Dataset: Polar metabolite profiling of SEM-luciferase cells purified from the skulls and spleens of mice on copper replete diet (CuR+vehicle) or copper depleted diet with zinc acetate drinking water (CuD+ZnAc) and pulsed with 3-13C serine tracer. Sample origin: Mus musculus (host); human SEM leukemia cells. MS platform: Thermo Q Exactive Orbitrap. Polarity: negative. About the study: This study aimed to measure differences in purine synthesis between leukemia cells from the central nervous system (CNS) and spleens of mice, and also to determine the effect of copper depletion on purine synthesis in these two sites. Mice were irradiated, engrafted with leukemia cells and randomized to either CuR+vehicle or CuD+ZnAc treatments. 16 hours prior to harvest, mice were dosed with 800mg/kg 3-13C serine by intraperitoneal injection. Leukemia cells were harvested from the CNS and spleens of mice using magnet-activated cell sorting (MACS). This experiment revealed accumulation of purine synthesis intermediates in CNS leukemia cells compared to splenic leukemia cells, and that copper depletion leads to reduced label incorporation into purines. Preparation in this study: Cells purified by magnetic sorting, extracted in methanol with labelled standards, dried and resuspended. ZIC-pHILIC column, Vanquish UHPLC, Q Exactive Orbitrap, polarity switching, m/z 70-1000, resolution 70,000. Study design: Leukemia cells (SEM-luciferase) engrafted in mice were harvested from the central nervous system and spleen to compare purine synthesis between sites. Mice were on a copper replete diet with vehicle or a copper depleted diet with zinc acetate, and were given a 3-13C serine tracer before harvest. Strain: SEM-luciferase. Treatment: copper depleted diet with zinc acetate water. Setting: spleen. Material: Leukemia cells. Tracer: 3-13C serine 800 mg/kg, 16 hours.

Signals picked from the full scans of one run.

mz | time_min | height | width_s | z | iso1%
479.087 | 6.21 | 1.3e6 | 25 | 1 | 25
343.066 | 6.21 | 6.5e5 | 18 | - | -
319.988 | 6.21 | 4.8e5 | 10 | - | -
193.013 | 6.21 | 4.5e5 | 17 | - | -
286.063 | 6.21 | 4.4e5 | 16 | - | -
257.996 | 6.21 | 4.3e5 | 13 | - | -
278.014 | 6.21 | 4.2e5 | 12 | - | -
263.042 | 6.21 | 4.2e5 | 30 | - | -
679.020 | 6.21 | 3.9e5 | 21 | - | -
507.037 | 6.21 | 3.6e5 | 9 | - | -
386.817 | 6.21 | 3.2e5 | 26 | - | -
146.018 | 6.21 | 3.2e5 | 23 | - | -
413.072 | 6.21 | 3.1e5 | 14 | - | -
156.031 | 6.21 | 2.8e5 | 35 | - | -
476.162 | 6.21 | 2.4e5 | 22 | - | -
141.020 | 6.23 | 2.9e6 | 16 | - | -
277.057 | 6.23 | 2.9e6 | 29 | - | -
260.055 | 6.23 | 2.1e6 | 13 | - | -
153.020 | 6.23 | 2.0e6 | 21 | - | -
469.086 | 6.23 | 1.7e6 | 18 | 1 | 15
335.017 | 6.23 | 1.3e6 | 20 | - | -
475.072 | 6.23 | 9.5e5 | 17 | 1 | 20
487.096 | 6.23 | 9.0e5 | 20 | - | -
168.078 | 6.23 | 7.9e5 | 10 | - | -
162.041 | 6.23 | 7.8e5 | 40 | - | -
125.025 | 6.23 | 6.9e5 | 43 | - | -
397.043 | 6.23 | 6.2e5 | 10 | - | -
143.035 | 6.23 | 5.9e5 | 28 | - | -
241.036 | 6.23 | 5.1e5 | 22 | - | -
122.025 | 6.23 | 4.7e5 | 50 | - | -
573.093 | 6.23 | 4.7e5 | 12 | - | -
155.035 | 6.23 | 4.0e5 | 32 | - | -
151.994 | 6.23 | 3.2e5 | 68 | - | -
493.083 | 6.23 | 3.0e5 | 12 | - | -
447.078 | 6.23 | 2.6e5 | 9 | - | -
243.052 | 6.25 | 3.5e6 | 25 | - | -
169.015 | 6.25 | 2.3e6 | 21 | - | -
453.090 | 6.25 | 2.2e6 | 17 | 1 | 19
149.046 | 6.25 | 6.4e5 | 13 | - | -
265.149 | 6.25 | 5.1e5 | 67 | - | -
253.034 | 6.25 | 5.1e5 | 22 | - | -
128.011 | 6.25 | 4.5e5 | 23 | - | -
283.045 | 6.25 | 4.5e5 | 14 | - | -
389.073 | 6.25 | 4.3e5 | 25 | - | -
135.987 | 6.25 | 3.8e5 | 60 | - | -
382.983 | 6.25 | 3.7e5 | 6 | - | -
319.021 | 6.25 | 3.6e5 | 24 | - | -
164.029 | 6.25 | 3.3e5 | 13 | - | -
136.994 | 6.25 | 3.2e5 | 17 | - | -
132.031 | 6.25 | 3.0e5 | 37 | - | -
246.006 | 6.25 | 2.6e5 | 15 | - | -
218.036 | 6.27 | 2.3e6 | 9 | - | -
113.025 | 6.27 | 1.9e6 | 25 | - | -
293.052 | 6.27 | 1.4e6 | 22 | - | -
374.080 | 6.27 | 1.3e6 | 13 | - | -
183.030 | 6.27 | 1.0e6 | 26 | - | -
297.047 | 6.27 | 9.9e5 | 12 | - | -
164.989 | 6.27 | 9.4e5 | 42 | - | -
261.051 | 6.27 | 9.1e5 | 15 | - | -
323.044 | 6.27 | 6.4e5 | 14 | - | -
279.037 | 6.27 | 5.9e5 | 10 | - | -
269.213 | 6.27 | 5.4e5 | 66 | - | -
433.064 | 6.27 | 4.7e5 | 18 | - | -
351.013 | 6.27 | 3.8e5 | 39 | - | -
157.088 | 6.27 | 2.6e5 | 23 | - | -
291.054 | 6.27 | 1.9e5 | 6 | - | -
531.118 | 6.29 | 3.0e6 | 16 | 1 | 29
216.016 | 6.29 | 1.4e6 | 43 | - | -
545.114 | 6.29 | 1.3e6 | 13 | 1 | 30
186.087 | 6.29 | 9.9e5 | 13 | - | -
189.091 | 6.29 | 9.1e5 | 13 | - | -
530.122 | 6.29 | 8.8e5 | 14 | - | -
233.982 | 6.29 | 7.7e5 | 46 | - | -
460.902 | 6.29 | 7.7e5 | 35 | - | -
277.038 | 6.29 | 7.6e5 | 14 | - | -
225.041 | 6.29 | 7.4e5 | 26 | - | -
206.992 | 6.29 | 6.3e5 | 16 | - | -
367.008 | 6.29 | 6.3e5 | 37 | - | -
401.059 | 6.29 | 6.2e5 | 46 | - | -
125.901 | 6.29 | 6.2e5 | 24 | - | -
249.043 | 6.29 | 5.7e5 | 14 | - | -
276.073 | 6.29 | 4.7e5 | 26 | - | -
345.084 | 6.29 | 3.9e5 | 24 | - | -
112.017 | 6.29 | 3.6e5 | 20 | - | -
179.036 | 6.29 | 3.5e5 | 16 | - | -
260.949 | 6.29 | 2.8e5 | 16 | - | -
195.031 | 6.29 | 2.6e5 | 29 | - | -
205.015 | 6.29 | 2.5e5 | 17 | - | -
135.945 | 6.31 | 1.8e6 | 13 | - | -
215.021 | 6.31 | 7.3e5 | 16 | - | -
199.991 | 6.31 | 6.9e5 | 51 | - | -
199.025 | 6.31 | 6.4e5 | 28 | - | -
244.055 | 6.31 | 5.3e5 | 24 | - | -
233.048 | 6.31 | 4.9e5 | 12 | - | -
202.049 | 6.31 | 4.9e5 | 15 | - | -
112.012 | 6.31 | 4.7e5 | 69 | - | -
370.060 | 6.31 | 3.8e5 | 24 | - | -
419.066 | 6.31 | 2.5e5 | 13 | - | -
243.180 | 6.31 | 2.5e5 | 15 | - | -
204.979 | 6.31 | 2.0e5 | 12 | - | -
